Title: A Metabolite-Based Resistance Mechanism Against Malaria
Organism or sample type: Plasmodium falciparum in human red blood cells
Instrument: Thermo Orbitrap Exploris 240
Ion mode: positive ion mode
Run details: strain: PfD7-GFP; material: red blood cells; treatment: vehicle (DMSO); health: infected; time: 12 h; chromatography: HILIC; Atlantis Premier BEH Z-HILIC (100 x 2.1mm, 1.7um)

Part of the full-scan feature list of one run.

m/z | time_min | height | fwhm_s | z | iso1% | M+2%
847.218 | 17.33 | 1.2e5 | 13 | - | - | -
888.585 | 17.33 | 1.1e5 | 10 | - | - | -
844.885 | 17.35 | 3.7e5 | 6 | - | - | -
894.289 | 17.35 | 3.4e5 | 18 | - | - | -
721.096 | 17.35 | 3.2e5 | 9 | - | - | -
800.313 | 17.35 | 3.0e5 | 26 | - | - | -
799.944 | 17.35 | 2.4e5 | 17 | - | - | -
795.367 | 17.35 | 2.1e5 | 5 | - | - | -
723.335 | 17.35 | 2.0e5 | 10 | - | - | -
758.550 | 17.35 | 1.9e5 | 5 | - | - | -
896.525 | 17.35 | 1.8e5 | 8 | - | - | -
840.770 | 17.35 | 1.8e5 | 6 | - | - | -
846.662 | 17.35 | 1.7e5 | 23 | 3 | 77 | -
802.420 | 17.35 | 1.7e5 | 6 | - | - | -
891.353 | 17.35 | 1.4e5 | 14 | - | - | -
882.630 | 17.35 | 1.1e5 | 8 | - | - | -
889.177 | 17.35 | 1.0e5 | 7 | - | - | -
210.110 | 17.35 | 9.6e4 | 14 | - | - | -
890.056 | 17.36 | 3.3e5 | 8 | - | - | -
892.293 | 17.36 | 2.7e5 | 14 | - | - | -
190.979 | 17.36 | 2.5e5 | 39 | - | - | -
889.408 | 17.36 | 2.0e5 | 9 | - | - | -
882.352 | 17.36 | 1.8e5 | 7 | - | - | -
846.494 | 17.36 | 1.8e5 | 10 | - | - | -
798.684 | 17.36 | 1.8e5 | 14 | - | - | -
845.107 | 17.36 | 1.5e5 | 4 | - | - | -
895.819 | 17.36 | 1.3e5 | 6 | - | - | -
779.973 | 17.36 | 1.3e5 | 5 | - | - | -
892.409 | 17.36 | 1.2e5 | 9 | - | - | -
98.974 | 17.36 | 1.2e5 | 21 | - | - | -
885.407 | 17.36 | 1.2e5 | 12 | 3 | 97 | -
813.109 | 17.36 | 1.0e5 | 9 | - | - | -
798.737 | 17.36 | 9.5e4 | 6 | - | - | -
757.652 | 17.38 | 2.3e5 | 5 | - | - | -
723.287 | 17.38 | 2.0e5 | 8 | - | - | -
846.774 | 17.38 | 1.9e5 | 16 | - | - | -
886.468 | 17.38 | 1.5e5 | 19 | - | - | -
723.383 | 17.38 | 1.4e5 | 10 | - | - | -
888.466 | 17.38 | 1.4e5 | 6 | - | - | -
888.879 | 17.38 | 1.3e5 | 6 | - | - | -
795.579 | 17.38 | 1.2e5 | 11 | - | - | -
837.829 | 17.38 | 1.1e5 | 9 | - | - | -
794.472 | 17.39 | 1.7e5 | 6 | - | - | -
839.943 | 17.39 | 1.5e5 | 6 | - | - | -
890.174 | 17.39 | 1.1e5 | 6 | - | - | -
896.347 | 17.39 | 9.0e4 | 6 | - | - | -
793.945 | 17.41 | 1.1e5 | 7 | - | - | -
843.052 | 17.42 | 1.8e5 | 5 | 1 | 69 | -
893.759 | 17.44 | 1.3e5 | 5 | - | - | -
892.819 | 17.44 | 1.3e5 | 6 | - | - | -
90.091 | 17.44 | 1.1e5 | 53 | - | - | -
888.410 | 17.44 | 1.0e5 | 6 | - | - | -
837.053 | 17.44 | 9.1e4 | 8 | - | - | -
836.071 | 17.44 | 7.1e4 | 6 | - | - | -
844.162 | 17.45 | 1.2e5 | 5 | - | - | -
844.830 | 17.45 | 1.1e5 | 5 | - | - | -
889.587 | 17.45 | 9.9e4 | 5 | - | - | -
885.523 | 17.45 | 8.1e4 | 5 | - | - | -
797.842 | 17.47 | 8.9e4 | 7 | - | - | -
69.045 | 17.47 | 6.8e4 | 32 | - | - | -
800.261 | 17.48 | 6.5e4 | 5 | - | - | -
159.149 | 17.48 | 6.1e4 | 63 | - | - | -
374.301 | 17.50 | 6.7e4 | 52 | - | - | -
857.969 | 17.50 | 6.7e4 | 6 | - | - | -
117.138 | 17.50 | 6.6e4 | 59 | - | - | -
88.075 | 17.51 | 2.9e5 | 328 | - | - | -
139.123 | 17.51 | 2.3e5 | 18 | - | - | -
156.149 | 17.55 | 7.0e4 | 63 | - | - | -
194.117 | 17.56 | 3.1e5 | 19 | - | - | -
112.095 | 17.58 | 7.6e4 | 58 | - | - | -
143.154 | 17.59 | 8.8e4 | 61 | - | - | -
194.117 | 17.64 | 2.8e5 | 9 | - | - | -
72.081 | 17.64 | 2.4e5 | 86 | - | - | -
130.159 | 17.70 | 2.9e5 | 4 | - | - | -
76.039 | 17.70 | 2.0e5 | 9 | - | - | -
116.107 | 17.72 | 9.6e4 | 72 | - | - | -
115.123 | 17.73 | 4.9e5 | 7 | - | - | -
139.123 | 17.73 | 2.2e5 | 53 | - | - | -
194.117 | 17.92 | 2.0e5 | 8 | - | - | -
102.128 | 17.96 | 3.2e5 | 38 | - | - | -
157.133 | 17.99 | 1.0e5 | 88 | - | - | -
74.097 | 18.01 | 4.8e5 | 6 | - | - | -
184.181 | 18.02 | 1.8e5 | 72 | - | - | -
113.107 | 18.08 | 4.3e5 | 37 | - | - | -
115.123 | 18.13 | 4.7e5 | 37 | - | - | -
102.127 | 18.16 | 3.6e5 | 24 | - | - | -
182.165 | 18.16 | 1.2e5 | 68 | - | - | -
75.093 | 18.27 | 6.6e4 | 76 | - | - | -
239.149 | 18.82 | 3.7e5 | 53 | - | - | -
194.117 | 18.82 | 1.3e5 | 6 | - | - | -
194.117 | 18.91 | 1.4e5 | 8 | - | - | -
194.117 | 19.11 | 1.5e5 | 17 | - | - | -
60.044 | 19.27 | 4.2e5 | 47 | - | - | -
194.117 | 19.30 | 1.4e5 | 4 | - | - | -
239.148 | 19.33 | 4.1e5 | 31 | - | - | -
111.091 | 19.47 | 3.7e5 | 15 | - | - | -
194.117 | 19.59 | 1.5e5 | 11 | - | - | -
111.091 | 19.65 | 3.4e5 | 5 | - | - | -
60.044 | 19.67 | 5.2e5 | 19 | - | - | -
194.117 | 19.84 | 1.7e5 | 11 | - | - | -
60.044 | 19.85 | 5.1e5 | 6 | - | - | -
